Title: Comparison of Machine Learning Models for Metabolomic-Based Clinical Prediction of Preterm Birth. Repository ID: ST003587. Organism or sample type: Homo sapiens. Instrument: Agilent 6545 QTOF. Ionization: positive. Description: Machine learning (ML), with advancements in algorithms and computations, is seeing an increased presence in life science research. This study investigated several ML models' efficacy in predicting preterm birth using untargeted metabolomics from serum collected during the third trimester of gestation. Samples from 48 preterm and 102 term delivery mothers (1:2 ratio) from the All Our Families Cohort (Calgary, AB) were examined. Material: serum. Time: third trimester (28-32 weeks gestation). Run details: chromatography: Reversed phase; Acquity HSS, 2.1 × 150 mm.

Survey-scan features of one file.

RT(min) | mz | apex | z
8.94 | 501.175 | 6.6e2 | -
8.94 | 357.125 | 6.0e2 | -
8.95 | 226.951 | 4.6e3 | -
8.95 | 331.150 | 3.9e3 | 1
8.95 | 90.976 | 2.0e3 | -
8.95 | 238.110 | 1.9e3 | -
8.95 | 353.132 | 1.9e3 | 1
8.95 | 288.921 | 1.0e3 | -
8.95 | 243.090 | 9.8e2 | -
8.95 | 220.934 | 8.6e2 | -
8.95 | 396.240 | 8.3e2 | -
8.95 | 243.941 | 8.0e2 | -
8.95 | 333.059 | 7.1e2 | -
8.95 | 353.093 | 6.9e2 | -
8.95 | 402.237 | 6.1e2 | -
8.95 | 197.085 | 1.7e3 | -
8.95 | 265.071 | 7.1e2 | -
8.96 | 278.208 | 1.8e3 | 1
8.96 | 327.192 | 1.8e3 | 1
8.96 | 602.445 | 9.3e2 | 1
8.96 | 644.401 | 8.5e2 | -
8.96 | 365.192 | 7.5e2 | -
8.97 | 357.202 | 1.8e3 | 1
8.97 | 447.194 | 1.3e3 | -
8.97 | 341.132 | 8.5e2 | -
8.97 | 425.249 | 2.7e3 | 1
8.97 | 520.822 | 1.1e3 | -
8.97 | 343.186 | 6.5e2 | -
8.98 | 319.150 | 1.4e3 | -
8.98 | 420.257 | 6.8e2 | -
8.98 | 497.270 | 2.8e3 | 1
8.98 | 608.404 | 2.0e3 | -
8.98 | 235.166 | 2.0e3 | 1
8.98 | 505.178 | 6.3e2 | -
8.99 | 209.190 | 2.8e3 | 1
8.99 | 465.244 | 6.6e2 | -
8.99 | 191.179 | 1.2e3 | -
8.99 | 518.324 | 8.6e2 | -
8.99 | 622.387 | 8.5e2 | 2
8.99 | 274.179 | 6.3e2 | -
9.00 | 281.137 | 9.0e2 | -
9.00 | 135.080 | 7.3e2 | -
9.00 | 247.596 | 7.1e2 | -
9.00 | 227.082 | 1.5e3 | 2
9.00 | 846.439 | 8.3e2 | 1
9.01 | 119.085 | 2.1e3 | -
9.01 | 234.148 | 1.0e3 | -
9.01 | 558.419 | 1.1e3 | -
9.02 | 520.320 | 1.9e3 | -
9.02 | 495.829 | 9.5e2 | 2
9.03 | 253.631 | 3.2e3 | 2
9.03 | 285.203 | 1.0e3 | -
9.03 | 311.160 | 7.3e2 | -
9.04 | 517.842 | 7.2e2 | -
9.04 | 393.221 | 3.7e3 | -
9.04 | 498.307 | 2.8e3 | 2
9.04 | 600.375 | 8.7e2 | -
9.05 | 204.090 | 6.1e2 | -
9.05 | 499.311 | 6.0e2 | -
9.05 | 369.226 | 4.0e3 | 1
9.05 | 186.185 | 3.3e3 | -
9.05 | 542.331 | 1.4e3 | -
9.05 | 379.171 | 1.1e3 | -
9.05 | 310.234 | 6.6e2 | -
9.06 | 331.150 | 1.6e3 | -
9.06 | 224.604 | 1.4e3 | -
9.06 | 287.161 | 8.7e2 | -
9.06 | 578.361 | 8.6e2 | -
9.06 | 477.296 | 7.4e2 | -
9.06 | 239.161 | 1.1e3 | -
9.08 | 176.143 | 2.9e3 | 1
9.08 | 247.166 | 1.3e3 | -
9.08 | 359.218 | 1.8e3 | -
9.08 | 121.088 | 8.1e2 | -
9.08 | 224.142 | 6.5e2 | -
9.09 | 473.816 | 1.2e3 | 2
9.09 | 122.096 | 1.0e3 | -
9.10 | 476.294 | 3.7e3 | 2
9.10 | 220.167 | 7.0e2 | -
9.10 | 514.393 | 1.3e3 | -
9.10 | 198.185 | 1.3e3 | -
9.10 | 279.192 | 8.1e2 | -
9.12 | 556.349 | 7.5e2 | -
9.13 | 190.159 | 3.0e3 | 1
9.13 | 451.804 | 1.4e3 | 2
9.13 | 274.179 | 1.8e3 | -
9.14 | 307.223 | 9.3e2 | -
9.14 | 443.290 | 6.3e2 | 2
9.15 | 323.151 | 1.2e3 | -
9.15 | 344.314 | 7.9e2 | -
9.15 | 455.284 | 7.2e2 | -
9.15 | 430.292 | 7.0e2 | -
9.16 | 494.322 | 1.9e3 | 1
9.16 | 497.270 | 8.6e2 | -
9.16 | 516.304 | 6.5e2 | -
9.16 | 429.790 | 1.5e3 | -
9.16 | 421.277 | 9.6e2 | 2
9.17 | 540.304 | 2.1e3 | 1
9.17 | 278.638 | 1.6e3 | -
9.17 | 841.546 | 9.7e2 | -
9.18 | 425.213 | 2.0e3 | 1
9.18 | 335.161 | 3.5e3 | 1
9.18 | 303.192 | 2.2e3 | -
9.18 | 337.197 | 6.0e2 | -
9.19 | 637.393 | 1.1e3 | 2
9.19 | 432.770 | 2.2e3 | -
9.19 | 407.777 | 1.2e3 | -
9.19 | 259.166 | 8.1e2 | -
9.20 | 564.304 | 2.6e3 | -
9.20 | 290.638 | 1.7e3 | -
9.20 | 423.233 | 1.5e3 | 1
9.20 | 425.249 | 9.5e2 | 1
9.20 | 534.335 | 7.2e2 | 2
9.21 | 615.380 | 1.4e3 | 1
9.21 | 325.175 | 6.7e2 | -
9.21 | 495.189 | 1.6e3 | 1
9.21 | 512.216 | 1.2e3 | -
9.21 | 540.246 | 1.0e3 | -
9.21 | 324.141 | 9.9e2 | -
9.21 | 470.366 | 9.8e2 | -
9.21 | 433.270 | 9.3e2 | -
9.22 | 489.242 | 3.1e3 | 1
9.22 | 462.304 | 3.2e3 | 1
9.22 | 483.225 | 2.9e3 | 1
9.22 | 332.278 | 2.6e3 | 1
9.22 | 191.179 | 2.4e3 | 1
9.22 | 235.167 | 2.2e3 | -
9.22 | 797.521 | 2.2e3 | 1
9.22 | 257.174 | 1.3e3 | -
9.22 | 498.189 | 1.3e3 | -
9.22 | 360.309 | 1.1e3 | -
9.22 | 135.116 | 1.1e3 | -
9.22 | 490.335 | 6.9e2 | -
9.22 | 315.191 | 6.8e2 | -
9.22 | 319.187 | 6.5e2 | -
9.23 | 293.207 | 2.2e3 | -
9.23 | 501.197 | 1.3e3 | 1
9.23 | 365.171 | 1.2e3 | -
9.23 | 499.194 | 7.2e2 | -
9.24 | 615.882 | 7.7e2 | -
9.24 | 593.367 | 2.1e3 | 2
9.24 | 249.145 | 7.0e2 | -
9.25 | 397.254 | 3.3e3 | 1
9.26 | 511.286 | 1.1e3 | 1
9.26 | 306.263 | 3.1e3 | 1
9.26 | 410.757 | 2.2e3 | -
9.27 | 439.228 | 3.9e3 | 1
9.27 | 311.218 | 3.9e3 | 1
9.27 | 590.890 | 7.5e2 | 2
9.27 | 452.275 | 7.3e2 | -
9.28 | 571.354 | 2.7e3 | -
9.28 | 186.185 | 2.6e3 | -
9.29 | 195.101 | 8.1e2 | -
9.29 | 753.495 | 4.2e3 | -
9.30 | 310.200 | 1.7e3 | -
9.30 | 227.200 | 1.6e3 | 1
9.30 | 317.170 | 7.6e2 | -
9.30 | 571.856 | 1.4e3 | -
9.30 | 305.207 | 8.7e2 | -
9.30 | 351.155 | 7.4e2 | -
9.31 | 295.189 | 1.7e3 | -
9.31 | 279.098 | 1.3e3 | -
9.31 | 313.200 | 9.0e2 | -
9.31 | 568.876 | 8.9e2 | -
9.31 | 376.304 | 7.2e2 | -
9.31 | 199.169 | 6.6e2 | -
9.31 | 358.257 | 1.9e3 | 1
9.31 | 330.225 | 8.7e2 | -
9.32 | 754.498 | 1.3e3 | 1
9.32 | 331.224 | 6.1e2 | -
9.32 | 572.357 | 6.0e2 | -
9.32 | 388.743 | 1.9e3 | -
9.32 | 547.365 | 7.3e2 | -
9.32 | 385.764 | 6.4e2 | -
9.34 | 549.341 | 4.1e3 | 2
9.35 | 748.539 | 6.4e2 | -
9.35 | 266.639 | 3.9e3 | 2
9.35 | 710.471 | 2.3e3 | -
9.35 | 445.197 | 8.6e2 | -
9.36 | 704.513 | 9.2e2 | 1
9.36 | 550.344 | 8.3e2 | -
9.36 | 379.171 | 6.0e2 | -
9.37 | 263.200 | 1.1e3 | -
9.37 | 366.730 | 6.7e2 | -
9.38 | 354.227 | 2.3e3 | 1
9.38 | 365.171 | 1.2e3 | -
9.38 | 546.863 | 1.2e3 | -
9.38 | 317.207 | 7.0e2 | -
9.38 | 326.196 | 2.3e3 | -
9.38 | 415.209 | 1.4e3 | 1
9.39 | 511.286 | 1.2e3 | 1
9.40 | 329.207 | 2.4e3 | 1
9.41 | 353.229 | 4.6e3 | -
9.41 | 525.351 | 1.1e3 | -
9.42 | 466.615 | 8.0e2 | -
9.43 | 439.228 | 2.6e3 | 1
9.43 | 349.197 | 2.2e3 | 1
9.43 | 524.850 | 1.6e3 | -
9.43 | 366.229 | 1.4e3 | -
9.43 | 418.304 | 1.3e3 | 1
